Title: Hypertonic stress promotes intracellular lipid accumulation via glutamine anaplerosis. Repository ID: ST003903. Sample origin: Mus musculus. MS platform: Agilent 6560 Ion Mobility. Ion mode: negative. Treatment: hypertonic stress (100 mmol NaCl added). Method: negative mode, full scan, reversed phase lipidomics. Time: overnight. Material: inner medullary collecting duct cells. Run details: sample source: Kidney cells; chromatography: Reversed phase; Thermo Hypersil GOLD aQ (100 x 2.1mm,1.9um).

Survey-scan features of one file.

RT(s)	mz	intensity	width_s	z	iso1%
922	683.594	2.6e4	8	1	56
923	666.605	2.5e6	6	1	45
923	620.599	6.5e4	6	1	45
923	791.749	4.4e4	18	1	62
924	732.591	4.7e4	9	1	50
924	1018.741	3.2e4	7	1	61
925	784.622	3.5e5	11	1	49
925	817.639	1.1e5	7	-	-
925	239.059	2.7e4	7	-	-
926	758.607	8.6e5	9	1	47
926	843.656	1.5e5	8	-	-
926	826.595	3.6e4	6	-	-
927	787.754	3.2e4	10	1	52
928	850.632	4.9e4	8	1	53
931	717.713	1.1e5	10	1	51
931	842.598	2.5e4	42	1	60
932	826.633	2.1e5	10	1	53
934	800.618	4.0e5	12	1	49
935	856.689	8.5e5	6	-	-
935	924.675	3.9e4	7	-	-
935	810.682	3.7e4	7	1	56
935	805.761	2.6e4	31	1	58
937	747.723	8.9e4	10	1	54
937	770.606	2.5e4	10	1	59
938	860.688	5.3e4	15	1	30
939	712.646	6.0e4	7	1	47
939	984.742	3.1e4	7	1	81
941	680.620	2.1e5	7	1	48
945	845.794	2.9e4	24	1	56
946	871.685	5.3e4	23	-	-
946	678.641	4.3e4	7	1	45
946	816.586	2.5e4	24	-	-
948	845.674	3.4e5	17	-	-
948	847.680	5.1e4	16	-	-
948	1191.781	3.5e4	23	1	67
948	1009.747	2.9e4	12	1	69
948	761.737	2.6e4	10	1	57
950	1165.764	2.6e4	23	1	66
953	810.638	5.9e4	9	1	46
953	986.757	4.4e4	10	1	67
955	784.623	3.1e5	8	1	51
955	960.743	6.7e4	7	1	62
955	720.652	4.3e4	9	1	52
958	684.607	5.0e4	5	1	50
958	711.626	4.4e4	6	1	52
958	833.796	3.1e4	18	1	57
959	694.637	3.6e6	5	1	44
959	112.985	1.3e5	172	-	-
959	648.630	6.2e4	5	1	51
959	762.623	5.9e4	6	1	51
959	812.652	3.0e4	8	1	51
960	786.638	1.6e5	10	1	48
960	898.690	2.9e4	20	1	59
965	872.676	2.6e5	19	1	56
965	914.683	1.2e5	19	1	58
966	885.707	5.7e4	23	1	62
967	859.692	2.9e6	18	1	52
967	1674.380	4.4e4	12	1	109
967	1004.769	4.2e4	7	1	65
968	846.661	6.8e5	19	1	54
968	888.670	1.6e5	22	1	57
968	927.679	1.2e5	21	1	56
968	759.760	8.0e4	10	1	50
970	828.649	2.3e5	8	1	53
972	820.643	1.0e5	24	1	48
973	789.770	5.5e4	10	1	53
973	1011.763	3.1e4	9	1	72
973	1037.779	2.7e4	10	1	66
975	708.652	2.8e4	8	1	50
977	954.752	5.4e4	8	1	69
977	980.768	3.2e4	10	1	68
978	596.526	8.0e4	5	1	44
983	988.773	3.6e4	8	1	68
990	722.667	2.7e4	8	1	55
993	964.773	2.8e4	11	1	61
995	938.758	7.3e4	7	1	63
996	1039.794	2.8e4	9	1	68
1000	801.806	4.5e4	13	1	63
1001	940.770	2.8e4	12	1	58
1004	982.784	1.3e5	7	1	67
1005	831.817	3.0e4	12	1	57
1021	1421.947	2.7e4	16	1	91
1024	966.789	2.8e4	8	1	68
1032	1371.932	7.6e4	17	1	83
1032	1423.962	3.9e4	23	1	80
1033	1397.947	6.8e4	17	1	83
1033	843.853	2.8e4	16	1	54
1033	900.706	2.7e4	28	-	-
1034	916.701	6.0e4	26	1	58
1038	874.690	9.1e4	32	1	52
1059	1399.963	2.3e5	19	1	87
1059	1425.979	1.5e5	19	1	87
1059	473.282	4.4e4	26	-	-
1060	1451.994	4.3e4	26	1	90
1063	1373.947	3.7e4	22	1	80
1077	248.973	1.6e5	376	-	-
1083	593.409	3.7e4	107	-	-
1088	1454.010	6.4e4	23	1	87
1089	1431.007	2.5e4	25	1	32
1091	1427.995	1.8e5	23	1	89
1092	473.282	4.2e4	256	-	-
1095	1401.978	8.3e4	26	1	81
1129	1456.025	4.4e4	29	1	91
1138	1431.015	3.7e4	32	-	-
1142	1403.994	4.3e4	30	1	85
1185	1174.036	2.9e4	9	1	86
1231	113.061	2.8e4	514	-	-
1367	872.638	3.2e4	16	1	50
1368	844.606	4.6e4	17	1	53
1368	810.527	3.4e4	13	1	47
1369	786.528	2.5e4	18	1	47
1370	788.545	2.6e5	18	1	48
1371	816.575	3.1e4	16	-	-
1372	158.975	6.2e4	31	1	15
1372	760.513	4.1e4	21	1	51
1373	666.510	3.1e4	22	-	-
1388	506.333	3.3e4	4	1	33
1399	130.966	3.3e4	27	-	-
1400	174.956	3.4e4	26	-	-
1407	180.973	2.6e4	27	1	6
